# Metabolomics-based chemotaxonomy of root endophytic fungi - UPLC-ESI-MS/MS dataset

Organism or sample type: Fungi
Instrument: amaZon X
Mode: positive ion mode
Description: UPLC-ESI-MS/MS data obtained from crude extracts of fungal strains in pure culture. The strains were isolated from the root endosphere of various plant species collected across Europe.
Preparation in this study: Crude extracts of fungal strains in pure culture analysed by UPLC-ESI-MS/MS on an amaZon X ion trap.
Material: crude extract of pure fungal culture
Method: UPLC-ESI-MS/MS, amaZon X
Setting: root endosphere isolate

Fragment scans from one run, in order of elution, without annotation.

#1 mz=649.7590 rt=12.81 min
337.0204 467
337.9019 58
380.9998 999
381.9789 180
401.1388 48
479.0540 128
605.3243 101

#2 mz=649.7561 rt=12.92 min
265.9523 54
291.1377 103
326.8801 42
337.0208 403
338.0341 92
373.2885 44
380.9623 999
382.0027 218
382.9001 52
391.0786 44
408.1791 41
476.9837 44
478.1356 45
479.0434 95
489.1686 60
505.0850 53
527.4221 70
533.2697 43
544.2104 40
551.3669 46
581.1751 65
591.0564 43
603.2851 110
604.4227 41
605.3286 181
605.5255 50
606.2215 47
613.4741 70
619.5568 51
629.2866 136
629.5835 55
630.4024 54
630.7002 41
631.4257 94
640.3345 52
647.4218 94

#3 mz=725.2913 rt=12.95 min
233.0517 41
296.2294 63
363.1543 68
397.1039 622
398.1000 999
399.0936 263
434.1510 44
456.8214 53
475.1180 80
490.9400 69
510.1342 52
525.0580 44
537.0056 117
552.8041 45
554.1017 82
556.0355 46
561.3669 47
643.2939 56
661.3037 103
665.3788 77
679.2027 74
680.4277 46
682.3267 43
688.4771 51
689.5926 45
693.3190 68
695.3100 56
696.5601 41
704.9564 51
705.5333 231
706.5369 155
707.5901 692
708.4263 81
708.6052 94
713.7842 51
722.4939 67

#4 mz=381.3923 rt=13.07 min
199.9904 564
238.9590 234
240.2403 201
260.9906 505
293.9909 306
294.9589 256
295.2158 248
296.0223 534
300.2984 999
313.1467 684
363.0858 110

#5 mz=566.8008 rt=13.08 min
341.1786 749
342.2140 167
386.1160 55
387.1069 999
388.0719 427
415.0161 48
507.1484 60
509.1564 52

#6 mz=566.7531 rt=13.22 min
341.1577 642
342.1531 164
386.1115 68
387.1091 999
388.0805 366
415.0927 41
507.1386 119
509.0930 62

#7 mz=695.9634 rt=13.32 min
251.0319 257
293.0610 232
294.0692 47
337.1085 220
365.0812 149
366.1766 78
433.0551 47
434.0914 44
677.4966 999
678.5425 484
679.4413 99

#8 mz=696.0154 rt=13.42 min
251.0504 203
252.0411 44
293.1079 172
309.0601 49
337.0568 99
365.0665 144
434.1304 70
551.3350 64
677.5112 999
678.5151 368
679.5488 68

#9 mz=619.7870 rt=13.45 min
189.0503 63
203.0786 50
241.1053 49
257.0912 49
271.1321 44
303.1273 49
325.1161 71
337.1926 62
341.0290 44
425.1299 51
435.1806 49
447.0891 42
461.3035 52
515.3023 59
533.3601 69
534.3029 48
559.3271 40
583.4618 75
599.3765 106
600.4390 122
601.0712 41
601.4543 999
602.4637 290

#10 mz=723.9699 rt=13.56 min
251.0110 248
293.0199 122
337.0806 149
365.1526 60
397.0876 87
433.1367 85
434.0909 75
693.6579 56
705.5784 999
706.5618 401
707.5848 116

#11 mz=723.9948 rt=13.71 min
251.0456 179
252.0881 44
293.0380 208
337.0538 177
341.0085 41
365.0705 178
366.0634 82
368.0257 58
393.1662 41
397.1024 609
398.1231 182
433.0746 63
434.1608 54
467.1919 59
483.0894 55
524.1672 49
538.1547 40
538.6023 72
549.2903 40
563.2311 43
617.3505 45
665.4598 63
693.5121 56
703.2344 42
705.5578 999
706.5505 541
707.5695 185
716.8375 41
717.8734 41
718.4689 61
719.4500 138
721.5717 69

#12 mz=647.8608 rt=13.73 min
227.1999 81
253.0671 169
254.1613 68
267.0966 141
290.9199 91
366.8706 79
368.0218 68
371.0533 60
385.0805 114
398.9324 67
423.0842 59
423.9150 66
441.1186 175
442.0823 97
460.0665 110
469.3178 90
475.1621 103
476.1424 75
491.5530 105
519.4293 71
527.2903 105
535.2520 94
557.1116 77
585.2703 56
591.2930 125
601.4877 143
603.2660 93
603.4384 61
611.5054 69
627.4485 345
628.3736 148
628.6854 127
629.5441 999
630.5176 366
631.3890 70
645.5746 150

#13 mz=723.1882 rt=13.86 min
222.9917 42
251.0633 160
279.0513 86
283.2554 51
288.9905 47
292.9514 55
347.1649 65
348.0222 40
372.7092 42
397.1013 549
398.1620 117
411.1156 46
441.3320 57
497.1819 45
538.0270 40
580.2664 62
609.3911 45
640.2850 63
662.5176 52
681.3066 43
691.4780 258
692.5836 99
703.5439 999
704.5237 395
705.2369 50
705.5242 94
706.5605 86

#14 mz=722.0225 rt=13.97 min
209.8350 51
250.9509 70
255.2305 108
283.2795 122
299.1082 52
322.0218 114
339.8654 52
375.0219 47
397.1039 999
398.1050 342
421.2091 78
422.0533 65
489.1806 68
508.1784 52
520.9913 79
522.8655 57
565.4384 60
576.1467 91
577.2403 58
578.6113 77
587.5282 70
639.2133 50
640.2319 86
641.2724 66
643.9692 48
651.4585 70
661.4023 67
674.8972 94
687.2772 45
702.4594 50
703.1555 56
703.5533 87
704.5077 97
705.0544 66
705.5563 237
719.4520 59

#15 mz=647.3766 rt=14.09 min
262.9669 183
284.9883 52
291.9819 56
346.9218 63
363.0484 66
376.9672 75
392.0844 44
418.9933 691
420.0156 143
441.1360 49
459.0618 100
460.0739 47
463.1271 310
464.1335 99
465.1310 46
475.0911 55
513.2390 999
514.2343 197
519.0130 137
519.1985 55
520.0602 48
527.2684 55
559.1614 63
585.3513 77
587.4439 55
591.3597 81
603.1478 55
626.2884 123
627.4191 319
627.6499 50
628.4756 105
629.3851 91
640.3735 51
641.3638 47
643.3481 51
645.3594 233

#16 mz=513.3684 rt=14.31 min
156.8969 250
176.9652 163
178.0219 135
192.9899 114
226.9079 248
228.9180 376
229.1902 153
253.0530 100
283.0844 137
284.1646 142
286.2406 119
289.8967 229
297.1158 85
311.1156 389
317.9908 344
322.9287 71
327.0591 853
328.0283 208
387.0518 70
391.9281 84
407.1150 79
427.1170 116
429.0244 107
431.1476 84
438.9897 78
449.0548 229
452.2704 71
454.9591 73
456.0845 134
467.0964 320
477.7097 145
494.2525 206
494.4588 250
494.9758 365
495.2775 999
510.9599 89

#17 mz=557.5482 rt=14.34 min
257.2100 117
270.1468 103
283.0438 96
309.8972 93
328.1372 157
333.0840 129
367.0530 133
371.0372 950
371.9823 324
381.1467 208
392.4601 140
409.2092 152
415.0841 105
425.0534 166
428.1791 217
430.9948 174
431.3084 150
431.9280 151
433.1427 150
442.9403 95
443.2433 227
444.8970 106
458.9906 98
471.1157 136
475.8707 141
493.0219 175
495.3342 285
498.3660 174
514.4346 91
538.0256 203
538.2629 510
538.4852 999
538.6960 174
539.3604 750
540.3247 372
540.9354 309

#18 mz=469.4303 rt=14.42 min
149.0216 86
173.9592 71
179.0597 96
226.9881 147
228.9597 69
230.9905 194
231.2826 86
282.9256 496
283.0957 194
296.3337 115
299.9906 126
307.1462 72
310.1152 174
313.1781 465
316.0851 198
324.2403 106
325.1106 223
327.0214 156
346.9286 284
368.2407 235
388.9594 208
396.3029 280
401.0867 212
404.8036 150
409.0216 96
422.3420 72
441.3342 98
447.3653 117
449.7720 55
450.0743 301
450.3299 114
450.7766 473
451.0824 999
451.9801 659
452.2994 92
453.1756 533

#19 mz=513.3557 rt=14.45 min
151.1092 99
174.9285 82
175.9594 93
193.9906 167
210.9591 120
220.9280 149
228.8609 225
238.9599 156
246.8654 99
274.1643 79
275.1465 99
283.0612 182
300.9280 124
302.9438 111
303.0852 84
327.0152 999
327.9905 234
343.1158 111
385.1780 184
407.1495 223
413.1157 98
436.9906 196
443.1806 75
445.2375 102
453.1471 152
468.2773 144
486.1782 210
492.9794 130
494.0527 84
494.2446 218
494.4301 472
494.6971 149
495.0624 491
495.7437 188
496.1219 92
497.1157 198

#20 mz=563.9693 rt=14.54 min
236.9876 45
295.8958 64
296.1882 999
297.2435 143
322.8658 54
432.9279 42
475.1075 297
476.0371 82
507.1872 43
517.1960 210
547.3828 74

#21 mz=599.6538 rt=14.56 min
201.0842 79
238.8967 79
277.0532 211
283.0460 184
295.9932 223
324.2288 567
325.8971 186
332.1159 375
340.9653 152
342.1064 112
343.1422 76
344.2111 102
369.0928 79
373.0464 81
380.1340 174
386.1470 92
394.0846 137
411.1980 118
414.9536 600
419.1780 100
461.2629 87
462.1446 248
462.4930 176
468.2096 93
476.0752 164
512.1476 115
518.1838 178
531.3273 115
537.2855 200
551.3074 99
569.3655 128
580.3312 240
581.3199 337
582.5563 999
583.3421 126
597.3342 88

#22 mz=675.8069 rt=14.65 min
284.9578 169
328.9232 55
388.9800 886
390.0095 208
391.0041 50
419.0009 823
419.9995 102
437.0280 47
501.2414 54
502.3189 77
520.2245 115
521.2105 67
541.2780 999
542.2633 261
543.2001 41
602.4021 45
645.3643 154
646.2903 51
653.3605 88
654.4263 446
654.9883 116
655.3609 263
656.2689 78
657.3541 471
658.3613 105
670.4310 71
671.5185 52
673.5397 62

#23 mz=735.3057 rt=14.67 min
385.1476 322
386.0791 94
501.2411 936
502.2208 332
503.2517 113
517.2635 78
518.7352 56
519.2567 739
520.2505 216
533.2766 70
635.4049 40
652.5986 46
653.3531 999
654.0894 127
654.3345 186

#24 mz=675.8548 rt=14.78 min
283.1153 230
284.1155 209
325.0212 175
335.9468 197
336.1481 161
350.1036 246
387.7406 207
388.9843 421
413.0531 178
418.9721 529
420.0148 260
437.0213 197
447.2489 202
459.9900 211
468.3972 213
477.1782 164
489.3253 266
503.1782 273
505.0696 380
541.2098 999
542.3103 196
544.2108 164
555.3279 727
557.3342 197
589.2875 432
596.9279 200
605.3344 203
618.6185 172
624.5845 269
629.2650 276
630.2717 188
655.7794 369
657.0538 167
657.6534 261
658.3811 231
673.5789 399

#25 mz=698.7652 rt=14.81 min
228.8345 45
235.7302 45
356.1951 44
385.1066 608
385.9567 49
393.1155 61
432.1476 66
441.1649 125
499.2119 80
501.2375 999
502.2283 342
515.0161 55
518.1301 63
519.2327 552
520.1359 106
528.3966 42
570.5841 40
615.3356 52
616.2407 182
617.3712 44
652.3301 151
653.3093 576
654.2641 227
655.6153 53
661.3658 48
678.6779 48
679.1293 63
679.3725 48
680.5536 48
684.4904 46

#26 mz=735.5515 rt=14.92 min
535.2706 46
653.3553 999
653.9221 85
654.3506 803
655.4918 159

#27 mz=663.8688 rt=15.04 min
495.1833 325
496.1440 222
551.2400 911
552.2043 314
607.3486 999
608.3044 300

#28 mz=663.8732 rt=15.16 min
495.1666 331
496.1485 165
551.2763 901
552.2393 340
607.3195 999
608.2801 269

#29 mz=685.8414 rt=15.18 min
218.8966 180
240.9595 320
329.1164 183
341.2108 365
347.3657 276
393.2411 176
412.0847 245
434.1781 549
498.1820 380
511.7714 272
515.1821 395
523.3658 174
540.0848 433
545.3964 277
546.5530 302
557.1797 226
559.3032 180
572.3967 618
600.2717 161
601.1232 741
615.3586 572
629.7717 190
630.3063 240
640.2083 208
640.4171 368
641.2617 853
648.4907 329
650.5838 214
666.7913 558
667.2894 284
667.5099 180
668.3664 305
668.8339 222
669.4194 912
681.6465 194
683.4332 999

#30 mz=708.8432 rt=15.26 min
552.2882 44
607.3840 419
608.3408 222
663.4470 999
664.3650 370

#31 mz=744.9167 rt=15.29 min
607.3171 89
608.2646 48
608.5463 69
663.4559 999
663.8333 63
664.4442 581
665.4694 117
726.5322 44
739.9282 45

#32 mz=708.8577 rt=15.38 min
552.2327 58
607.3464 357
608.3329 184
663.4251 999
664.3748 377

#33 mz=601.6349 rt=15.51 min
308.7438 75
324.1411 173
326.1779 79
344.1160 46
349.0502 999
350.0846 80
371.0370 82
372.0670 58
380.2583 175
387.1469 49
400.0841 50
406.3654 48
414.9873 402
416.0391 68
452.2401 66
459.1183 105
459.3086 58
471.2290 120
485.2719 43
489.2094 74
490.2406 46
514.3030 43
516.2092 52
527.3014 93
530.3134 58
544.2744 77
545.4278 54
551.3654 57
555.5215 44
557.4899 71
581.8359 65
582.3596 68
583.2167 97
584.4551 67
599.2051 65
599.4490 149

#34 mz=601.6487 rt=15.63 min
171.1770 140
231.2729 134
257.0533 261
269.0844 107
273.9905 85
283.1325 93
296.1372 135
308.9910 82
317.0844 100
324.2312 120
325.2717 189
349.0005 268
368.2092 224
371.0634 115
372.9920 211
380.2348 239
382.1469 113
384.7721 96
391.0532 112
415.0632 999
416.1031 271
445.1080 205
471.1828 148
519.0542 124
530.2412 81
533.2689 605
534.2103 227
545.3951 84
557.4236 214
560.4904 116
567.4915 128
574.6134 121
582.1692 103
582.4227 222
583.4975 189
584.3716 170

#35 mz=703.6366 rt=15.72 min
220.8968 127
258.0529 111
278.0531 111
283.2094 169
286.1465 118
290.2406 87
327.9907 104
328.9593 110
343.2102 94
349.0350 96
359.1157 89
388.9952 471
390.0123 180
405.0218 113
419.0460 426
428.8033 121
502.8656 117
539.3031 101
540.1824 85
551.2061 213
569.2765 612
570.1031 129
573.6478 91
643.4300 121
645.3975 83
651.3659 140
657.2342 244
661.2715 82
665.5220 164
673.2165 113
674.5536 132
684.4501 168
685.4201 999
686.4583 142
687.4595 82
701.5042 734

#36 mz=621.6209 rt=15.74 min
204.8965 55
226.8967 56
270.0433 85
299.1465 67
321.0301 184
322.1159 67
322.8033 81
336.0529 72
339.0232 60
340.9942 67
348.2097 79
367.0966 538
368.4294 140
376.6790 56
389.0528 123
390.9906 64
419.0222 63
426.8658 92
436.9315 130
446.9589 51
482.9901 55
492.0839 59
499.2775 191
539.1781 175
540.3656 108
561.3557 126
566.3340 86
574.0879 85
577.4041 63
590.3030 56
594.3344 87
602.8672 71
603.2841 500
604.3373 183
619.3359 999
619.5906 121

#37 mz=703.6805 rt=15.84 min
214.8965 322
250.0531 423
351.1155 501
365.2408 372
371.0219 340
388.9505 999
422.1862 503
427.2404 297
483.1783 268
503.0599 412
510.3970 311
514.2743 315
517.2717 403
536.4908 369
547.2592 318
563.2094 440
563.5184 274
569.1986 562
572.5846 275
576.2405 444
578.6497 257
581.4053 301
588.4303 298
618.3659 305
619.1159 402
620.0534 393
622.3972 378
634.3345 318
639.9907 466
657.7719 308
683.4625 851
684.6099 791
685.4510 410
686.3975 399
686.7169 326
701.4128 894

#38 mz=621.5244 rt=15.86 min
177.0186 219
272.9908 87
277.0741 180
284.1157 92
298.2407 170
300.1780 102
309.0844 120
311.2096 115
312.1157 120
357.0530 142
367.1194 467
368.1950 110
391.0220 130
401.0844 152
434.9002 87
438.0218 87
448.1122 131
454.5532 132
461.1787 84
462.0531 197
463.1711 185
481.3344 181
499.2094 200
518.5220 162
537.0230 168
551.4905 132
553.3976 82
566.1783 131
575.3346 76
576.5220 155
584.9049 168
586.4589 88
602.2355 189
603.3123 755
603.9595 93
619.4574 999

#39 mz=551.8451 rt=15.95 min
211.9464 269
214.1160 304
227.0308 775
228.9391 625
229.7400 261
240.0217 259
241.1171 326
241.9908 284
255.8256 999
256.0676 415
256.8732 299
257.0542 357
274.9600 489
279.0842 569
283.0850 493
286.9906 590
298.0298 269
298.2727 363
299.2718 373
312.7402 275
313.1177 449
338.1466 324
361.0219 493
394.8347 329
427.0528 330
435.0538 393
439.1791 428
441.1156 413
463.3177 555
469.0842 551
477.1157 452
479.1381 449
490.2719 325
518.2482 272
519.3223 336
533.2767 397

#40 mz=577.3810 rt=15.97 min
235.0532 139
259.1154 60
262.8968 61
263.8967 128
276.8984 245
282.0215 93
295.0851 79
303.1468 122
388.9595 83
391.1468 57
393.0627 727
393.9908 60
403.0543 92
413.0836 57
424.7038 92
441.2406 54
445.1466 52
448.0215 52
454.0836 68
463.4600 100
476.3347 88
489.1155 52
493.2712 66
499.1154 182
508.1162 59
509.2093 79
513.0219 59
530.2097 62
531.2251 251
534.0537 59
558.7347 238
559.2505 740
560.0868 120
560.2974 334
561.2435 74
575.2651 999
